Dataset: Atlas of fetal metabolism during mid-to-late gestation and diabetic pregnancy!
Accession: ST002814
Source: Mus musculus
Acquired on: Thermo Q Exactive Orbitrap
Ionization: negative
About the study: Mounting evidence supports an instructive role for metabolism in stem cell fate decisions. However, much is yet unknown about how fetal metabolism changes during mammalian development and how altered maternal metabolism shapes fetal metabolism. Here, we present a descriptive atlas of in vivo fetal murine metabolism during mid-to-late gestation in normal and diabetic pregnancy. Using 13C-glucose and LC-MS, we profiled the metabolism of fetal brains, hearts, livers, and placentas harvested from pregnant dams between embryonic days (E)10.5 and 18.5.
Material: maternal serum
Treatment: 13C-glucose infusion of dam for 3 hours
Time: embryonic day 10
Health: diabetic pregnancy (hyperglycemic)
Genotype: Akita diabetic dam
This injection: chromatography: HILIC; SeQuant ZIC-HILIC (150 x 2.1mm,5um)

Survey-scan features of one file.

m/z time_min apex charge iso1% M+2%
246.976 10.80 6.0e4 - - -
252.968 10.80 5.9e4 1 29 36
192.012 10.80 5.7e4 - - -
524.974 10.80 5.2e4 - - -
619.025 10.80 5.1e4 - - -
228.974 10.80 4.5e4 - - -
448.965 10.80 4.4e4 - - -
239.999 10.80 4.0e4 - - -
255.994 10.80 3.9e4 - - -
141.003 10.80 3.9e4 - - -
250.985 10.80 3.7e4 - - -
427.008 10.80 3.0e4 - - -
216.019 10.80 3.0e4 - - -
223.979 10.80 3.0e4 - - -
232.987 10.80 3.0e4 - - -
319.985 10.80 3.0e4 - - -
142.010 10.80 2.6e4 - - -
102.062 10.80 2.5e4 - - -
408.024 10.80 2.5e4 - - -
428.981 10.80 2.4e4 - - -
421.001 10.80 2.4e4 - - -
320.487 10.80 2.3e4 - - -
185.028 10.80 2.2e4 - - -
449.967 10.80 2.2e4 - - -
128.010 10.80 2.2e4 - - -
272.967 10.80 2.1e4 - - -
600.965 10.80 2.0e4 - - -
130.997 10.80 2.0e4 - - -
125.008 10.80 1.9e4 - - -
206.954 10.80 1.7e4 - - -
129.999 10.80 1.6e4 - - -
102.026 10.80 1.6e4 - - -
118.903 10.80 1.5e4 - - -
226.953 10.80 1.3e4 - - -
137.034 10.80 1.3e4 - - -
166.065 10.80 1.3e4 - - -
163.060 10.80 1.3e4 - - -
116.078 10.80 9.1e3 - - -
190.991 10.86 3.2e5 1 22 7
213.000 10.86 3.1e5 1 15 29
191.087 10.86 3.1e5 1 14 -
191.043 10.86 5.9e4 - - -
175.023 10.86 5.5e4 - - -
171.101 10.86 3.0e4 - - -
448.978 10.86 2.6e4 - - -
286.956 10.86 1.8e4 - - -
250.144 10.86 1.7e4 - - -
408.954 10.86 1.6e4 - - -
201.075 10.86 1.3e4 - - -
122.031 10.86 1.3e4 - - -
424.088 10.86 1.2e4 - - -
189.123 10.92 9.4e4 - - -
310.977 10.92 9.2e4 1 13 -
234.982 10.92 8.4e4 1 13 -
332.947 10.92 6.1e4 1 21 -
94.991 10.92 5.6e4 - - -
332.959 10.92 3.3e4 - - -
408.942 10.92 2.8e4 - - -
318.952 10.92 2.4e4 - - -
354.928 10.92 2.1e4 - - -
338.987 10.92 1.6e4 - - -
250.956 10.92 1.5e4 - - -
330.951 10.92 1.1e4 - - -
99.007 10.92 1.1e4 - - -
268.958 10.92 1.1e4 - - -
132.966 10.92 1.0e4 - - -
345.077 10.97 5.0e4 - - -
184.988 10.97 3.0e4 - - -
367.059 10.97 2.7e4 - - -
96.943 10.97 9.2e3 - - -
131.081 11.03 1.5e5 - - -
189.072 11.03 4.4e4 - - -
251.040 11.03 2.8e4 - - -
251.028 11.03 2.0e4 - - -
229.065 11.03 1.3e4 - - -
351.010 11.03 1.1e4 - - -
117.039 11.09 2.2e4 - - -
176.935 11.09 1.8e4 - - -
169.086 11.09 1.0e4 - - -
237.090 11.09 9.3e3 - - -
142.086 11.09 8.8e3 - - -
182.899 11.15 7.2e4 - - -
199.096 11.21 1.1e4 - - -
94.991 11.27 6.7e4 - - -
182.996 11.27 2.9e4 - - -
381.201 11.27 1.6e4 - - -
187.119 11.27 1.5e4 - - -
94.970 11.33 1.6e4 - - -
238.909 11.33 1.1e4 - - -
159.112 11.39 9.6e4 - - -
264.951 11.39 5.5e4 - - -
279.072 11.39 3.6e4 - - -
182.981 11.39 3.3e4 - - -
217.103 11.39 3.1e4 - - -
199.105 11.39 2.4e4 - - -
184.934 11.39 2.3e4 - - -
386.032 11.39 1.7e4 - - -
279.059 11.39 1.6e4 - - -
257.096 11.39 1.4e4 - - -
243.095 11.39 1.2e4 - - -
